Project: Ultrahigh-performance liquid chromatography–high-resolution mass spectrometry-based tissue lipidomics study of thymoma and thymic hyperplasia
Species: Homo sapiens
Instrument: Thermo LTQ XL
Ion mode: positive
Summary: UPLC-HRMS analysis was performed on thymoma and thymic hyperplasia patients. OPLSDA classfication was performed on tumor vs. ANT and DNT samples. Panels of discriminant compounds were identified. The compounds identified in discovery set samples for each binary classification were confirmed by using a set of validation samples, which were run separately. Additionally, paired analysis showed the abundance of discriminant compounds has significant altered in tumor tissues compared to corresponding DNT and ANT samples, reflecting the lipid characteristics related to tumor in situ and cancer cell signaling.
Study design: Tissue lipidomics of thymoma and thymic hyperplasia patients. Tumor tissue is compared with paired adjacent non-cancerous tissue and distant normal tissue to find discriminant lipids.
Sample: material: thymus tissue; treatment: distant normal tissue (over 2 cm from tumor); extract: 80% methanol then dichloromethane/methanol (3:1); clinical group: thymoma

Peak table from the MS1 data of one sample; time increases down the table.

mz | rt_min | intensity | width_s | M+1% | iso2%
768.699 | 14.49 | 4.9e3 | 8 | - | -
283.019 | 14.49 | 4.5e3 | 55 | - | -
191.086 | 14.49 | 4.3e3 | 81 | - | -
406.318 | 14.49 | 3.0e3 | 14 | - | -
744.561 | 14.49 | 2.8e3 | 17 | - | -
339.327 | 14.49 | 2.7e3 | 5 | - | -
608.596 | 14.51 | 8.8e3 | 8 | 47 | -
793.673 | 14.51 | 7.3e3 | 22 | - | -
431.383 | 14.51 | 3.5e3 | 8 | - | -
833.708 | 14.51 | 3.1e3 | 7 | - | -
661.643 | 14.51 | 2.9e3 | 12 | - | -
134.987 | 14.52 | 7.7e3 | 32 | - | -
174.055 | 14.52 | 3.8e3 | 38 | - | -
284.295 | 14.52 | 3.7e3 | 24 | - | -
752.638 | 14.54 | 9.9e3 | 64 | - | -
778.654 | 14.54 | 7.1e3 | 26 | - | -
771.610 | 14.54 | 5.6e3 | 22 | - | -
428.388 | 14.54 | 4.8e3 | 17 | - | -
766.654 | 14.55 | 1.5e4 | 51 | - | -
457.399 | 14.55 | 8.5e3 | 100 | - | -
429.524 | 14.55 | 5.4e3 | 25 | - | -
151.096 | 14.55 | 4.1e3 | 90 | - | -
679.669 | 14.55 | 3.8e3 | 4 | - | -
944.758 | 14.55 | 3.3e3 | 10 | - | -
719.629 | 14.55 | 3.2e3 | 17 | - | -
738.585 | 14.55 | 3.1e3 | 20 | - | -
769.689 | 14.55 | 3.0e3 | 12 | - | -
634.613 | 14.57 | 3.1e4 | 8 | 44 | -
384.336 | 14.57 | 2.4e4 | 27 | 28 | -
878.698 | 14.57 | 1.2e4 | 8 | 48 | -
788.684 | 14.57 | 7.2e3 | 10 | - | -
741.643 | 14.57 | 4.0e3 | 16 | - | -
724.607 | 14.57 | 3.8e3 | 21 | - | -
429.434 | 14.57 | 3.7e3 | 25 | - | -
386.360 | 14.57 | 3.4e3 | 18 | - | -
909.716 | 14.57 | 3.3e3 | 11 | - | -
198.104 | 14.59 | 1.3e4 | 19 | - | -
338.334 | 14.59 | 1.2e4 | 13 | - | -
792.669 | 14.59 | 1.1e4 | 45 | - | -
429.372 | 14.59 | 5.8e3 | 22 | - | -
194.060 | 14.59 | 5.4e3 | 68 | - | -
852.684 | 14.59 | 5.2e3 | 15 | 53 | -
828.702 | 14.59 | 4.0e3 | 15 | - | -
620.529 | 14.59 | 4.0e3 | 35 | - | -
931.777 | 14.59 | 3.3e3 | 10 | - | -
163.133 | 14.59 | 3.1e3 | 11 | - | -
923.778 | 14.59 | 2.7e3 | 21 | - | -
820.701 | 14.60 | 5.3e3 | 30 | 75 | -
754.618 | 14.60 | 4.6e3 | 34 | - | -
523.600 | 14.60 | 4.1e3 | 35 | - | -
546.488 | 14.60 | 2.9e3 | 16 | - | -
614.570 | 14.62 | 1.5e4 | 31 | - | -
666.602 | 14.62 | 1.3e4 | 16 | - | -
645.542 | 14.62 | 9.5e3 | 8 | 53 | -
668.617 | 14.62 | 8.6e3 | 11 | 62 | -
834.249 | 14.62 | 6.5e3 | 9 | - | -
384.398 | 14.62 | 4.1e3 | 15 | - | -
635.500 | 14.62 | 4.0e3 | 41 | - | -
808.666 | 14.62 | 3.5e3 | 25 | - | -
694.635 | 14.62 | 3.1e3 | 5 | - | -
767.657 | 14.64 | 8.6e3 | 26 | - | -
781.636 | 14.64 | 7.6e3 | 37 | - | -
272.938 | 14.64 | 4.8e3 | 28 | - | -
834.638 | 14.64 | 3.7e3 | 6 | - | -
256.264 | 14.64 | 2.9e3 | 21 | - | -
599.579 | 14.65 | 5.4e3 | 54 | - | -
139.058 | 14.65 | 5.0e3 | 36 | - | -
785.624 | 14.65 | 4.3e3 | 16 | - | -
736.606 | 14.65 | 2.9e3 | 12 | - | -
850.711 | 14.65 | 2.9e3 | 16 | - | -
656.581 | 14.67 | 1.5e4 | 31 | - | -
758.606 | 14.67 | 1.4e4 | 9 | 51 | -
615.574 | 14.67 | 7.5e3 | 15 | - | -
596.596 | 14.67 | 6.6e3 | 24 | 41 | -
660.639 | 14.67 | 6.0e3 | 32 | - | -
677.691 | 14.67 | 5.1e3 | 8 | 63 | -
1136.802 | 14.67 | 5.0e3 | 6 | - | -
275.213 | 14.67 | 4.4e3 | 8 | - | -
424.301 | 14.67 | 4.1e3 | 38 | - | -
820.666 | 14.67 | 3.9e3 | 28 | - | -
854.711 | 14.67 | 3.8e3 | 13 | - | -
362.326 | 14.67 | 3.3e3 | 16 | - | -
174.113 | 14.67 | 3.3e3 | 13 | - | -
505.435 | 14.67 | 2.9e3 | 18 | - | -
522.559 | 14.69 | 1.4e4 | 8 | 34 | -
798.680 | 14.69 | 6.5e3 | 7 | 43 | -
429.422 | 14.69 | 6.2e3 | 8 | - | -
635.643 | 14.69 | 5.8e3 | 17 | - | -
230.124 | 14.69 | 3.8e3 | 24 | - | -
201.008 | 14.69 | 2.8e3 | 8 | - | -
359.011 | 14.69 | 2.7e3 | 7 | - | -
651.676 | 14.70 | 2.7e4 | 6 | 41 | -
384.339 | 14.70 | 1.8e4 | 11 | - | -
619.526 | 14.70 | 1.0e4 | 27 | - | -
989.958 | 14.70 | 5.9e3 | 13 | 62 | -
854.697 | 14.70 | 5.7e3 | 9 | 74 | -
628.598 | 14.70 | 5.3e3 | 15 | 49 | -
712.608 | 14.70 | 4.1e3 | 72 | - | -
131.118 | 14.70 | 3.8e3 | 24 | - | -
754.628 | 14.70 | 3.5e3 | 7 | - | -
997.309 | 14.70 | 3.2e3 | 22 | - | -
750.562 | 14.70 | 2.8e3 | 9 | - | -
645.093 | 14.70 | 2.7e3 | 9 | - | -
137.046 | 14.72 | 2.5e4 | 61 | - | -
765.642 | 14.72 | 7.6e3 | 28 | - | -
790.558 | 14.72 | 7.5e3 | 46 | - | -
494.564 | 14.72 | 7.4e3 | 45 | - | -
287.074 | 14.72 | 6.2e3 | 83 | - | -
429.530 | 14.72 | 5.7e3 | 17 | - | -
580.602 | 14.72 | 4.6e3 | 6 | - | -
550.628 | 14.72 | 4.3e3 | 34 | - | -
779.659 | 14.72 | 3.9e3 | 30 | - | -
315.574 | 14.72 | 3.2e3 | 16 | - | -
631.085 | 14.72 | 3.2e3 | 9 | - | -
241.612 | 14.72 | 2.9e3 | 16 | - | -
328.285 | 14.72 | 2.8e3 | 7 | - | -
780.633 | 14.74 | 1.5e4 | 30 | - | -
667.605 | 14.74 | 5.1e3 | 17 | - | -
782.650 | 14.74 | 4.6e3 | 41 | - | -
684.617 | 14.74 | 4.5e3 | 7 | - | -
878.711 | 14.74 | 4.5e3 | 10 | - | -
814.604 | 14.74 | 4.0e3 | 36 | - | -
663.453 | 14.75 | 1.6e4 | 39 | 52 | -
682.486 | 14.75 | 1.1e4 | 28 | - | -
764.572 | 14.75 | 8.0e3 | 29 | - | -
768.670 | 14.75 | 4.3e3 | 9 | - | -
786.611 | 14.75 | 2.9e3 | 5 | - | -
810.635 | 14.75 | 2.9e3 | 7 | - | -
909.715 | 14.75 | 2.7e3 | 10 | - | -
429.372 | 14.77 | 6.0e3 | 39 | - | -
736.541 | 14.77 | 5.8e3 | 27 | - | -
738.623 | 14.78 | 9.1e3 | 34 | - | -
428.340 | 14.78 | 3.6e3 | 7 | - | -
996.311 | 14.78 | 3.3e3 | 14 | - | -
685.616 | 14.78 | 3.1e3 | 24 | - | -
794.650 | 14.78 | 3.0e3 | 13 | - | -
836.698 | 14.78 | 2.8e3 | 8 | - | -
187.047 | 14.78 | 2.7e3 | 9 | - | -
1047.795 | 14.80 | 7.2e3 | 33 | - | -
784.620 | 14.80 | 5.4e3 | 16 | - | -
786.599 | 14.80 | 5.4e3 | 36 | - | -
788.543 | 14.80 | 3.5e3 | 29 | - | -
790.681 | 14.80 | 3.4e3 | 5 | - | -
741.643 | 14.80 | 3.3e3 | 12 | - | -
784.665 | 14.80 | 3.2e3 | 10 | - | -
723.661 | 14.80 | 2.8e3 | 8 | - | -
522.596 | 14.82 | 1.1e4 | 51 | - | -
774.280 | 14.82 | 5.4e3 | 6 | - | -
822.680 | 14.82 | 4.6e3 | 34 | - | -
803.700 | 14.82 | 4.5e3 | 8 | - | -
305.303 | 14.82 | 3.6e3 | 88 | - | -
551.308 | 14.82 | 3.5e3 | 8 | - | -
895.699 | 14.82 | 3.4e3 | 8 | - | -
667.670 | 14.83 | 1.3e4 | 6 | 51 | -
841.713 | 14.83 | 8.9e3 | 13 | 54 | -
604.601 | 14.83 | 8.8e3 | 8 | 34 | -
946.770 | 14.83 | 6.8e3 | 31 | - | -
844.678 | 14.83 | 5.7e3 | 12 | - | -
565.565 | 14.83 | 5.4e3 | 39 | - | -
828.686 | 14.83 | 5.3e3 | 15 | 71 | -
146.081 | 14.83 | 4.5e3 | 20 | - | -
791.562 | 14.83 | 4.2e3 | 58 | - | -
401.409 | 14.83 | 3.0e3 | 22 | - | -
644.594 | 14.85 | 1.0e4 | 6 | 42 | -
837.680 | 14.85 | 9.9e3 | 10 | 54 | -
1046.793 | 14.85 | 9.3e3 | 43 | - | -
384.313 | 14.85 | 5.7e3 | 43 | - | -
312.017 | 14.85 | 4.3e3 | 68 | - | -
848.696 | 14.85 | 4.1e3 | 31 | - | -
429.434 | 14.85 | 3.9e3 | 20 | - | -
918.748 | 14.85 | 3.9e3 | 13 | - | -
618.520 | 14.85 | 3.8e3 | 22 | - | -
738.587 | 14.85 | 3.5e3 | 24 | - | -
1031.969 | 14.85 | 3.0e3 | 13 | - | -
755.657 | 14.85 | 2.9e3 | 16 | - | -
338.333 | 14.87 | 1.1e4 | 8 | - | -
199.978 | 14.87 | 9.0e3 | 30 | - | -
885.661 | 14.87 | 7.3e3 | 9 | 54 | -
429.368 | 14.87 | 6.8e3 | 10 | - | -
657.585 | 14.87 | 6.7e3 | 21 | - | -
568.565 | 14.87 | 3.7e3 | 27 | - | -
779.658 | 14.87 | 3.5e3 | 14 | - | -
835.720 | 14.87 | 3.1e3 | 7 | - | -
682.597 | 14.88 | 2.5e4 | 7 | 51 | -
708.613 | 14.88 | 2.3e4 | 10 | 59 | -
251.144 | 14.88 | 1.8e4 | 125 | - | -
710.629 | 14.88 | 1.4e4 | 7 | 31 | -
223.149 | 14.88 | 1.3e4 | 100 | - | -
764.638 | 14.88 | 1.3e4 | 34 | - | -
670.610 | 14.88 | 1.2e4 | 13 | 52 | -
721.644 | 14.88 | 1.1e4 | 39 | - | -
630.617 | 14.88 | 1.1e4 | 8 | - | -
734.628 | 14.88 | 1.0e4 | 15 | 59 | -
815.739 | 14.88 | 8.1e3 | 8 | - | -
429.523 | 14.88 | 6.9e3 | 44 | - | -
773.273 | 14.88 | 6.4e3 | 22 | 60 | 36
740.639 | 14.88 | 6.4e3 | 38 | - | -
739.627 | 14.88 | 5.8e3 | 44 | - | -
171.067 | 14.88 | 5.3e3 | 88 | - | -
781.673 | 14.88 | 4.9e3 | 41 | - | -
